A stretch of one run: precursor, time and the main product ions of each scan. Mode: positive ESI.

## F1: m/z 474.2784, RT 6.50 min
++++ [> 50 %]: 70.0662, 129.1068, 230.1571, 270.1343, 271.1377, 323.1863, 327.1397
+++ [20–50 %]: 74.0625, 112.0883, 126.0622, 156.1857, 175.1308, 236.0901, 245.1145, 252.1212, 253.0950, 254.1044, 287.1425, 341.1916, 354.1729, 359.2212, 361.1950

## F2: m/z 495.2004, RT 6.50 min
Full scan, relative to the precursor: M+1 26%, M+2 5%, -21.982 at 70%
++++ [> 50 %]: 358.1326, 495.1934
++ [5–20 %]: 243.1076, 275.0883, 375.1520
+ [≤ 5 %]: 68.0262, 123.0633, 129.1084, 143.0352, 147.0788, 178.0629, 184.0840, 203.0563, 205.9563, 214.0699, 225.1234, 226.0754, 245.1212, 312.1232, 341.1967, 362.0395, 474.2841

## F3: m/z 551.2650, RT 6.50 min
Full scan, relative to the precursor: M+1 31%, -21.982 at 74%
++++ [> 50 %]: 551.2627
++ [5–20 %]: 495.2027
+ [≤ 5 %]: 49.0006, 67.9404, 70.0639, 122.8888, 189.0943, 201.1343, 206.0632, 222.0930, 225.1002, 243.0945, 245.0750, 247.3021, 271.0336, 294.8885, 358.1406, 374.0558, 376.2198, 422.2209, 533.2704, 549.6010

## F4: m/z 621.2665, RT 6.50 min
++++ [> 50 %]: 180.0940
+++ [20–50 %]: 551.2693
+ [≤ 5 %]: 65.9466, 112.9410, 204.8767, 219.0749, 245.0706, 316.7284, 327.1346, 341.1604, 352.0681, 353.6679, 361.1176, 422.2094, 431.1825, 456.1972, 460.2133, 485.0135, 493.9494, 525.0816, 525.3135, 572.3676

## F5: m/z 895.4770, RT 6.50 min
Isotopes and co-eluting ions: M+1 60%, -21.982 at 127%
++++ [> 50 %]: 890.1428, 895.4758
+++ [20–50 %]: 146.0528, 173.0983, 180.0978, 325.1904, 342.2125, 441.2827, 621.2506, 643.2972, 852.4778, 884.1486, 889.8284
++ [5–20 %]: 189.1948, 208.8302, 312.2523, 322.0756, 414.2969, 415.1040, 442.1865, 465.1588, 466.0110

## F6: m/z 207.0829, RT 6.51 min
++++ [> 50 %]: 162.1286
+++ [20–50 %]: 40.0249, 72.0828, 81.0423, 83.0561, 104.1433, 106.0668, 112.0156, 117.9450, 119.0158, 122.0475, 123.0619, 126.0514, 131.0529, 134.0169, 134.8577, 140.1507, 141.9182, 148.1136, 151.0580, 178.0481, 178.8648

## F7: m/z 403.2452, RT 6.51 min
++++ [> 50 %]: 70.0663, 403.2476
+++ [20–50 %]: 74.0662, 110.0800, 127.0917, 133.0668, 155.0883, 231.0987, 274.1897, 284.1335, 288.1249, 385.1786
++ [5–20 %]: 141.0606, 156.0805, 157.1075, 158.1079, 165.2139, 167.0852, 169.9842, 171.9688, 175.1292, 183.1169

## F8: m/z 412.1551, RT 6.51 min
++++ [> 50 %]: 130.0573, 198.0789, 216.0942, 245.0753, 353.2166, 412.1549
+++ [20–50 %]: 142.0437, 146.0309, 152.0736, 162.0302, 170.0300, 179.0584, 184.0766, 234.1165, 262.1494, 273.0645, 291.0786, 352.0580
++ [5–20 %]: 110.0755, 117.0386, 122.0662, 124.0727

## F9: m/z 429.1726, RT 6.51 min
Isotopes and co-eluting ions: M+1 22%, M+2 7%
++++ [> 50 %]: 122.0739, 429.1748
+++ [20–50 %]: 156.0647, 300.1248
++ [5–20 %]: 155.0866, 179.0528, 199.0790, 291.0738, 308.1020, 412.1492
+ [≤ 5 %]: 81.0473, 233.0684, 256.1025, 366.1455

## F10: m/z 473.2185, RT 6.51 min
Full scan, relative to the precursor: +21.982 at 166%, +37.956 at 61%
++++ [> 50 %]: 253.1066, 270.1301, 429.1660
+++ [20–50 %]: 122.0739, 126.0593, 156.0770, 300.1223
++ [5–20 %]: 84.0530, 110.0755, 136.0681, 172.1163, 179.0453, 199.0770, 204.0932, 225.1005, 226.1286, 235.1024, 251.8560, 252.1260, 257.0908, 290.1394, 353.1717

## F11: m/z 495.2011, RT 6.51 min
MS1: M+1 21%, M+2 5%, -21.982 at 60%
++++ [> 50 %]: 495.2003
+++ [20–50 %]: 358.1384
++ [5–20 %]: 243.1080, 275.0910, 375.1579
+ [≤ 5 %]: 66.8893, 70.0675, 123.0526, 126.0498, 132.0620, 143.0370, 166.2125, 178.0669, 188.0755, 205.0983, 235.0917, 238.0942, 245.1259, 253.1066, 380.1833, 473.3120, 478.1767

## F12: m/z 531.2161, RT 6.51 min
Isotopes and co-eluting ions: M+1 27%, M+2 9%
++++ [> 50 %]: 327.1325
+++ [20–50 %]: 531.2156
++ [5–20 %]: 187.0766, 345.1518, 358.1305, 401.0437, 495.2003
+ [≤ 5 %]: 215.0604, 245.1259, 317.1642, 318.1661, 327.9948, 429.0292, 504.0714, 513.2027

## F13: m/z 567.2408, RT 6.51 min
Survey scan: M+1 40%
++++ [> 50 %]: 567.2324
++ [5–20 %]: 86.1011, 214.1422, 243.0576, 245.1193, 310.1825, 327.1350, 433.7316, 531.2123
+ [≤ 5 %]: 83.9718, 110.9679, 174.0670, 184.1624, 213.1254, 241.0111, 260.0353, 282.7896, 286.0223, 308.1044, 313.1151, 323.0226, 333.2332

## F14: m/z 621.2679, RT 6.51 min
++++ [> 50 %]: 180.0924
++ [5–20 %]: 321.3929, 567.2458
+ [≤ 5 %]: 68.0622, 180.9099, 232.8131, 273.8245, 280.8055, 284.9040, 304.7292, 310.1801, 314.0807, 326.2206, 327.1833, 346.0506, 389.7346, 414.9271, 422.0079, 425.5055, 426.2160, 453.9404, 457.4113

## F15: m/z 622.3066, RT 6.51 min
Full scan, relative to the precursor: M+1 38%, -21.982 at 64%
++++ [> 50 %]: 622.3027
++ [5–20 %]: 180.0924
+ [≤ 5 %]: 65.8828, 91.0406, 134.8805, 163.0569, 169.8285, 171.0008, 181.0990, 269.1931, 280.1136, 310.1900, 331.7111, 422.2215, 457.2641, 493.2632, 500.7921, 503.5131, 513.2186, 531.2059, 534.9016, 550.2476

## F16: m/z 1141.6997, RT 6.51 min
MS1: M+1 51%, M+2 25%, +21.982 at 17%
++++ [> 50 %]: 622.3098, 1141.7115
++ [5–20 %]: 67.9486, 101.9478, 154.9623, 172.8047, 176.9846, 204.2498, 263.7607, 278.3054, 280.0524, 298.8212, 300.7849, 315.7616, 325.1224, 344.7499, 346.4114, 361.7780, 376.7193, 460.1355, 655.3341, 1138.1622

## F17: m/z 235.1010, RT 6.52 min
++++ [> 50 %]: 60.0487, 84.0465, 151.8657, 207.8872
+++ [20–50 %]: 57.0731, 102.0571, 130.0573, 179.8736
++ [5–20 %]: 62.9336, 77.0529, 81.0321, 86.1063, 111.0523, 112.0483, 121.1255, 123.0635, 124.0633, 134.1031, 138.1200, 148.0743, 152.8666, 156.0805

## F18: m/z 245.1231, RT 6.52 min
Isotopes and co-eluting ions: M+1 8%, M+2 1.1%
++++ [> 50 %]: 70.0675

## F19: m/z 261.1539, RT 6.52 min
++++ [> 50 %]: 70.0663
++ [5–20 %]: 215.1490, 261.1537

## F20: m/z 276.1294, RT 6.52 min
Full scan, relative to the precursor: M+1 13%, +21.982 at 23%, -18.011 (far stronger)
++++ [> 50 %]: 44.0512, 84.0465
+++ [20–50 %]: 130.0557
++ [5–20 %]: 70.0663, 74.0614, 83.0600, 100.0777, 101.0742, 102.0571, 110.0637, 112.0870, 116.0782, 119.0833, 141.0706, 142.0571, 146.0887, 147.0807, 148.0640, 155.0253, 156.0752, 158.1008, 173.1337

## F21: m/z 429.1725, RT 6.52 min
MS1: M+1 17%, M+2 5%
++++ [> 50 %]: 122.0755, 429.1748
+++ [20–50 %]: 156.0629, 300.1223
++ [5–20 %]: 179.0528, 256.1025, 308.1020
+ [≤ 5 %]: 81.0461, 145.0662, 155.0883, 162.0249, 199.0770, 233.0705, 291.0833, 372.1425, 412.1435

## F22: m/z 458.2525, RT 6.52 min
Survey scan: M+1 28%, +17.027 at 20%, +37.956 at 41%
++++ [> 50 %]: 429.1719, 458.2503
+++ [20–50 %]: 122.0739, 300.1272
++ [5–20 %]: 70.0652, 104.1075, 116.0721, 129.1070, 156.0665, 169.0675, 184.0823, 186.0841, 197.1109, 213.1336, 244.1741, 255.1543, 310.1974, 343.1860, 360.1492, 361.1928, 412.1492, 432.8598

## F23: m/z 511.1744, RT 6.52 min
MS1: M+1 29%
++++ [> 50 %]: 511.1735
+++ [20–50 %]: 374.1188, 458.2563
++ [5–20 %]: 45.0229, 52.0288, 71.0876, 177.0407, 182.0743, 195.1133, 197.1148, 200.9772, 230.0551, 250.0838, 267.1150, 278.2820, 297.1206, 305.0949, 310.2023, 315.6567, 329.3323, 334.1497, 364.1046

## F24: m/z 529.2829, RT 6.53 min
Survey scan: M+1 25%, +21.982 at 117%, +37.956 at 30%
++++ [> 50 %]: 316.1638
+++ [20–50 %]: 169.1040, 387.2029
++ [5–20 %]: 70.0687, 141.1040, 143.0875, 212.1458, 214.1257, 219.0939, 240.1414, 311.1808, 369.1960, 375.2369, 375.7298, 382.2329, 389.2216, 400.0930, 449.3111, 511.1830
+ [≤ 5 %]: 54.9080, 84.0388, 110.0682

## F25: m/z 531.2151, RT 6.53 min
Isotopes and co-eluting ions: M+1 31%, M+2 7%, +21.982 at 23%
++++ [> 50 %]: 327.1299
+++ [20–50 %]: 531.2220
++ [5–20 %]: 316.1563, 345.1440
+ [≤ 5 %]: 113.1354, 169.1040, 187.0785, 224.1548, 243.0466, 284.1146, 318.1836, 385.1841, 389.1938, 401.0324, 456.1708, 513.2091

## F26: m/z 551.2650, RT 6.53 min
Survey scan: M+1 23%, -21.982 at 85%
++++ [> 50 %]: 551.2635
++ [5–20 %]: 327.1299, 422.2273
+ [≤ 5 %]: 70.0652, 80.0874, 90.0336, 129.1022, 156.0823, 222.2379, 225.0204, 232.0396, 243.0510, 245.1127, 267.7654, 288.9772, 289.1612, 292.0744, 303.0559, 344.9143, 345.1257, 375.0654, 376.2094

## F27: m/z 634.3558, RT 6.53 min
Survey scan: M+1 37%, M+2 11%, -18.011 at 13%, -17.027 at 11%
++++ [> 50 %]: 634.3505
++ [5–20 %]: 551.2602
+ [≤ 5 %]: 45.9374, 71.0485, 77.9636, 149.0833, 153.1030, 188.1237, 203.1086, 211.1440, 222.9697, 258.1351, 263.0923, 282.9220, 311.1436, 327.2215, 346.7725, 347.1966, 365.2076, 372.2401, 374.0346, 632.3840

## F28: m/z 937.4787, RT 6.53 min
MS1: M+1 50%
++++ [> 50 %]: 634.3469
++ [5–20 %]: 145.9273, 180.1037, 194.1036, 199.9425, 259.1251, 284.2496, 293.1683, 330.0826, 332.2769, 384.2909, 388.3154, 403.2673, 421.9588, 452.1844, 454.3836, 454.7162, 455.6757, 470.8509, 478.2289, 484.3087, 491.9749

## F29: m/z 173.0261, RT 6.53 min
++++ [> 50 %]: 70.0664
++ [5–20 %]: 43.0173, 54.0223, 55.0570, 56.9660, 67.0297, 69.9546, 71.0722, 72.0065, 80.0924, 80.9930, 95.0585, 98.0593, 98.9911, 100.0229, 109.9179, 111.0065, 112.9278, 117.0751, 119.8529, 129.9596, 152.9970

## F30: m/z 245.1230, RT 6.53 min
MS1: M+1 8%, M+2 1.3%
++++ [> 50 %]: 70.0675

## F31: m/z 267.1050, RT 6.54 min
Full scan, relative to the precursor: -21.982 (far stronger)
++++ [> 50 %]: 70.0664

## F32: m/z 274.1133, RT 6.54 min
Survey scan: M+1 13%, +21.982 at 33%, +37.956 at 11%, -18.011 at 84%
++++ [> 50 %]: 84.0479, 99.0583
+++ [20–50 %]: 102.0586, 130.0542
++ [5–20 %]: 42.0340, 56.0521, 70.0711, 76.0423, 86.1024, 88.0406, 104.1118, 108.0473, 125.0028, 127.0538, 135.0536, 145.0713, 153.0666, 154.0592, 166.0695, 181.0631, 183.9890, 197.0537

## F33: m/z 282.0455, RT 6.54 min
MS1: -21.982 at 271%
++++ [> 50 %]: 98.0607, 99.0597, 130.0477, 145.0679, 195.0093
+++ [20–50 %]: 70.0675, 81.0372, 84.0517, 86.0124, 91.0607, 93.9451, 97.0308, 97.9230, 102.0486, 104.1104, 108.0458, 110.0653, 112.0826, 121.8970, 123.0012, 127.0411, 132.0685

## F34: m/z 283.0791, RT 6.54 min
++++ [> 50 %]: 139.0532, 201.0450
+++ [20–50 %]: 45.0361, 58.0659, 68.0286, 72.9793, 82.0550, 94.8901, 100.0454, 102.0160, 104.1118, 128.0537, 130.9178, 131.0513, 137.0601, 138.0193, 151.0356, 156.0051, 161.1389, 176.0585, 177.9563, 180.0868

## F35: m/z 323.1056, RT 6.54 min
++++ [> 50 %]: 81.0347, 130.0542, 177.0389
+++ [20–50 %]: 131.0497, 296.8108
++ [5–20 %]: 70.0652, 74.0070, 76.0423, 84.0504, 85.0403, 92.0181, 112.0409, 127.0633, 129.0719, 160.0134, 181.0688, 288.0773
+ [≤ 5 %]: 113.0398, 138.0672, 144.0760, 149.0387, 151.8657

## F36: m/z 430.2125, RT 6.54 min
++++ [> 50 %]: 122.0724, 129.1023, 156.0630, 186.1321
+++ [20–50 %]: 123.0791, 157.0689, 301.1264
++ [5–20 %]: 82.0512, 84.0852, 130.0493, 131.0513, 139.0582, 151.0943, 155.0901, 177.0333, 179.0529, 180.0641, 279.1549, 297.1644, 300.1371, 315.1702, 412.1608

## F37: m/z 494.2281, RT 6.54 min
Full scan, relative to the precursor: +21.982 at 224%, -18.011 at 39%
++++ [> 50 %]: 122.0724, 273.1367, 430.1800
+++ [20–50 %]: 56.0511, 70.0640, 81.0309, 106.1320, 123.0776, 126.0562, 129.1023, 134.1504, 136.0681, 155.0341, 156.0876, 157.0653, 158.1716, 159.0672, 186.1283, 211.9986, 256.1048, 301.1264, 413.1600

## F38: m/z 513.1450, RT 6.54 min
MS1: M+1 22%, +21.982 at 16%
++++ [> 50 %]: 250.1039, 264.0484, 513.1393
+++ [20–50 %]: 184.0843, 206.0636, 360.0854, 378.0900
++ [5–20 %]: 136.0681, 146.9870, 245.1194, 454.0783, 496.2362
+ [≤ 5 %]: 47.0163, 83.0690, 86.1024, 124.1025, 124.9808, 140.0875, 153.9930, 159.8978, 223.1944, 238.2592

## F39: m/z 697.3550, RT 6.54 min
++++ [> 50 %]: 599.3762
+++ [20–50 %]: 390.0234
++ [5–20 %]: 61.0087, 120.0869, 129.0081, 142.1577, 158.8546, 211.9085, 230.9215, 249.1713, 252.1216, 264.0393, 280.1043, 308.1070, 354.3058, 360.0747, 374.0347, 378.1010, 389.2384, 513.1297, 552.5018, 680.2872

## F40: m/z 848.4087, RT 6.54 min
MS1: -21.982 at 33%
++++ [> 50 %]: 848.4015
++ [5–20 %]: 98.9953, 261.7924, 269.9478, 278.3454, 301.9146, 354.9436, 387.2584, 399.6660, 403.7728, 409.7192, 418.8814, 434.5253, 456.3031, 486.8639, 487.0779, 501.1572, 548.7457, 599.3762, 697.1343, 697.3644, 815.7289

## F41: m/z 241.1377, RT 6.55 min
++++ [> 50 %]: 98.9772
++ [5–20 %]: 109.0767, 124.0931, 126.1082, 150.1061, 151.0390, 153.0770, 170.1034
+ [≤ 5 %]: 71.9505, 84.0466, 95.0640, 96.0752, 101.0417, 121.9250, 131.0465, 132.8934, 176.0529, 195.1369, 196.0902, 204.7926, 206.1282, 235.7926

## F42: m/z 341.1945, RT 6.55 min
++++ [> 50 %]: 70.0675, 244.1412
+++ [20–50 %]: 130.0558, 136.0698, 147.0824, 206.1261, 214.9574, 285.9108, 341.1948
++ [5–20 %]: 53.9438, 81.0334, 82.0474, 83.0344, 97.0266, 98.0607, 98.9073, 125.1081, 126.0499, 127.0490, 141.1057, 146.0038, 150.0699

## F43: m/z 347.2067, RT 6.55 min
++++ [> 50 %]: 84.0826, 129.1023
+++ [20–50 %]: 136.0681, 147.1233, 153.1048, 198.0196, 218.1527, 241.1400, 244.1478, 258.1578, 276.1784
++ [5–20 %]: 145.1018, 155.8928, 156.0788, 158.1044, 159.0832, 169.0365, 170.0063, 173.0118, 175.1255, 177.9169, 181.0991

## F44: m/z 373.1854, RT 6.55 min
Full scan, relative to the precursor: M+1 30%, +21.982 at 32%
++++ [> 50 %]: 70.0675, 129.1023
+++ [20–50 %]: 84.0839, 127.0870, 155.0849
++ [5–20 %]: 101.0742, 116.0767, 130.0606, 148.0709, 171.9966, 181.0650, 198.0928, 201.0928, 210.1222, 219.1044, 258.1872, 329.2101
+ [≤ 5 %]: 139.9445, 147.0756, 152.0858, 156.0490, 157.1076

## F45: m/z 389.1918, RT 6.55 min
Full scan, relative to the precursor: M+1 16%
++++ [> 50 %]: 70.0652, 175.1255, 389.1940
+++ [20–50 %]: 158.0939, 273.1273
++ [5–20 %]: 60.0563, 84.0814, 88.0419, 100.0412, 112.0900, 116.0722, 127.0934, 129.0624, 130.1022, 155.0901, 196.0745, 212.1070, 213.0906, 215.1470, 230.1213, 255.1207, 274.1154

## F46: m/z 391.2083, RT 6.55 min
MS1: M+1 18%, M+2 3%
++++ [> 50 %]: 391.2094
+++ [20–50 %]: 149.0301, 158.0974, 175.1237, 245.1348
++ [5–20 %]: 60.0465, 70.0675, 112.0900, 113.0727, 115.0886, 116.0752, 130.0638, 199.0810, 227.1230, 338.1591, 373.1953
+ [≤ 5 %]: 202.1345, 210.0978, 228.1026, 262.1564, 273.1273, 325.1656

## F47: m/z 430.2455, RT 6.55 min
++++ [> 50 %]: 122.0740, 123.0776, 129.1071, 186.1283
+++ [20–50 %]: 279.1525, 297.1619, 301.1215, 391.2122
++ [5–20 %]: 70.0675, 72.0817, 84.0865, 107.1013, 112.0900, 115.0886, 116.0737, 156.0735, 158.0956, 179.0529, 245.1282, 273.1645, 300.1200, 308.0972

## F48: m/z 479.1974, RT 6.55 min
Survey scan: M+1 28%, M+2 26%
++++ [> 50 %]: 144.1064, 346.0429
+++ [20–50 %]: 98.0969, 156.0595, 179.0547, 186.1321, 229.1246, 233.0770, 262.1154, 301.1288, 307.1408, 308.1144, 332.1311, 430.1712, 461.1975, 479.1946
++ [5–20 %]: 65.0369, 67.9081, 72.0864, 130.0526, 141.1007, 145.1238

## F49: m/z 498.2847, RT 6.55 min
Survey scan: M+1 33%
++++ [> 50 %]: 498.2795
+++ [20–50 %]: 286.1651
++ [5–20 %]: 70.0675, 193.1103, 213.1357, 346.0481, 401.2268
+ [≤ 5 %]: 115.0886, 137.1391, 144.1098, 147.0654, 179.0303, 201.0669, 211.0542, 212.9675, 222.1919, 236.9853, 251.1630, 252.0234, 258.1578, 281.0601, 283.7287

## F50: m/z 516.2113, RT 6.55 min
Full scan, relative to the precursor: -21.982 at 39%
++++ [> 50 %]: 516.2064
+++ [20–50 %]: 498.2889
++ [5–20 %]: 76.0704, 132.1169, 151.8657, 156.0823, 164.0239, 169.1461, 201.1267, 226.1139, 262.1382, 272.1945, 281.3169, 295.1087, 312.8193, 320.1622, 331.1739, 334.0368, 338.1436, 415.1591, 454.2101, 472.2916

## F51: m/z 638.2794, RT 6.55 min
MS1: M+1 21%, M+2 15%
++++ [> 50 %]: 638.2787
++ [5–20 %]: 330.0802
+ [≤ 5 %]: 58.9279, 78.0319, 138.1019, 155.8191, 187.1536, 204.1515, 244.1456, 252.7178, 298.2653, 326.6651, 331.0869, 347.0501, 384.2718, 397.8222, 409.3268, 411.0545, 423.4441, 425.1695, 447.1423, 466.1362

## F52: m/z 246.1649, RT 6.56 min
++++ [> 50 %]: 70.0663
+++ [20–50 %]: 71.0722, 175.1255
++ [5–20 %]: 44.0512, 116.0751, 158.1009
+ [≤ 5 %]: 60.0596, 97.0792, 112.0959, 114.0701, 115.0900, 130.1022, 212.1131, 229.1373

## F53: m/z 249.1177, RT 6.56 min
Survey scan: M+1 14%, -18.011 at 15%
++++ [> 50 %]: 84.0465
+++ [20–50 %]: 74.0614, 102.0571, 130.0525
++ [5–20 %]: 56.0511, 70.0675, 120.0714, 140.0742
+ [≤ 5 %]: 41.0431, 41.9948, 51.9862, 57.0328, 60.0541, 71.0734, 72.0828, 85.0299, 86.0711, 112.0915, 124.0774, 142.0538, 185.1001, 186.0861

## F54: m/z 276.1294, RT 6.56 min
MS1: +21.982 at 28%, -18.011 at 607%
++++ [> 50 %]: 84.0452
+++ [20–50 %]: 83.0600, 130.0525
++ [5–20 %]: 44.0512, 101.0742, 102.0557, 129.0687, 147.0824, 148.0640, 241.0897, 258.1193
+ [≤ 5 %]: 41.0224, 56.0521, 60.0563, 70.0675, 74.0602, 85.0312, 100.0791, 112.0230, 115.0825, 158.0938, 167.0834

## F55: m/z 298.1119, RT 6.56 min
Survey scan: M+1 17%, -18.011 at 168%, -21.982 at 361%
++++ [> 50 %]: 136.0648, 152.0337, 169.0675, 193.1122, 239.1167
+++ [20–50 %]: 57.0742, 61.0207, 70.0675, 84.0478, 102.0642, 109.0987, 110.0770, 122.0305, 123.0619, 129.0464, 130.0493, 131.0320, 137.1242, 178.1006, 213.0926, 253.0909, 298.1147

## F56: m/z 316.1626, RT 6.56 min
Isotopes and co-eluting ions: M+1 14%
++++ [> 50 %]: 70.0663
+++ [20–50 %]: 141.1073
++ [5–20 %]: 148.0640
+ [≤ 5 %]: 169.1040, 219.1064, 245.1259

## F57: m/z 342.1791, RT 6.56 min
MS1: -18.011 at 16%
++++ [> 50 %]: 70.0663
++ [5–20 %]: 84.0491, 97.0294, 98.9841, 110.0770, 116.0721, 141.1040, 156.0840, 181.1085, 199.1147, 209.0947, 213.0187, 213.1316, 227.1145, 245.1259
+ [≤ 5 %]: 79.9692, 98.0593, 102.0514, 113.0383, 115.0418, 126.0609, 152.0251

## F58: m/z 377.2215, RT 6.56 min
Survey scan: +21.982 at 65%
++++ [> 50 %]: 84.0813, 129.1054, 130.0878, 147.1165, 175.1273, 377.2241
+++ [20–50 %]: 74.0614, 213.0946, 248.1718, 282.1542
++ [5–20 %]: 60.0465, 70.0699, 82.0703, 116.0736, 125.0734, 185.0962, 203.1086, 230.1617, 254.1361, 276.1830, 333.1999, 359.2111

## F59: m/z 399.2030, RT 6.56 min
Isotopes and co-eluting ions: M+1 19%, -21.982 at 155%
++++ [> 50 %]: 70.0663, 155.0866, 256.1385, 284.1360
+++ [20–50 %]: 102.0585, 116.0751, 127.0917, 136.0648, 227.1102, 250.0972
++ [5–20 %]: 56.0511, 71.0710, 84.0478, 97.0321, 129.1086, 130.0862, 187.0785, 271.1080, 302.1417, 340.9221, 377.2269, 399.2052

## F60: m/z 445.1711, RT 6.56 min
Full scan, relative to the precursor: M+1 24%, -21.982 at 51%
++++ [> 50 %]: 445.1651
++ [5–20 %]: 53.0075, 72.0840, 123.0557, 129.1054, 130.1150, 136.0632, 155.0831, 200.1452, 209.8798, 227.1187, 242.0836, 243.1102, 256.1452, 269.1286, 284.1407, 312.1286, 318.9663, 325.1250, 358.1465, 427.1683, 432.8598

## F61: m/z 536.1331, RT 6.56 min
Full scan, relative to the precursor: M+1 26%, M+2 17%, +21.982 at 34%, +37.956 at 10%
++++ [> 50 %]: 258.0719, 260.0829, 281.0600, 433.1084
+++ [20–50 %]: 147.0739, 174.0280, 204.0350, 208.0778, 221.0996, 223.0683, 227.0785, 277.0595, 299.0715, 310.1850, 333.0819, 341.0233, 358.0746, 386.0783, 415.0616, 427.1508, 445.1592, 461.1038

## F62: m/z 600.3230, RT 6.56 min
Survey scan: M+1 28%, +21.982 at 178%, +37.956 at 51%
++++ [> 50 %]: 316.1613
+++ [20–50 %]: 214.1299
++ [5–20 %]: 70.0663, 240.1479, 285.1697, 387.2002, 453.2669, 600.3259
+ [≤ 5 %]: 141.1073, 143.0925, 153.1256, 169.1022, 212.1417, 242.1142, 257.1674, 258.0742, 260.0693, 267.1495, 277.0549, 281.0670, 382.2302, 458.2413

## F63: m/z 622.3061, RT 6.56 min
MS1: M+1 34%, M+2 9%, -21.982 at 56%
++++ [> 50 %]: 622.3063
+ [≤ 5 %]: 80.8817, 120.0499, 145.8849, 169.0583, 214.1216, 243.0335, 251.0805, 257.1629, 295.7028, 296.0630, 298.1268, 304.8986, 315.0852, 316.1638, 387.1974, 388.7476, 396.3854, 401.1844, 493.2820, 604.2716, 620.3341

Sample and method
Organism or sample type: Homo sapiens
MS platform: ABI Sciex 6600 TripleTOF
Preparation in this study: Cells extracted with acetonitrile:methanol:water 2:2:1 with labeled internal standards, homogenized, sonicated, dried, reconstituted in 50% acetonitrile; HILIC (BEH Amide) UPLC with TripleTOF 6600 IDA, positive mode.
Material: breast cancer cells
Strain: MCF-7
Genotype: YEATS8 knockdown
Sample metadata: sample source: MCF-7 cell; chromatography: Reversed phase; ACQUITY UPLC BEH Amide (100 x 2.1mm,1.7um)
Project: Untargeted metabolomic profile in control and YEATS4 knockdown MCF-7 cells
Repository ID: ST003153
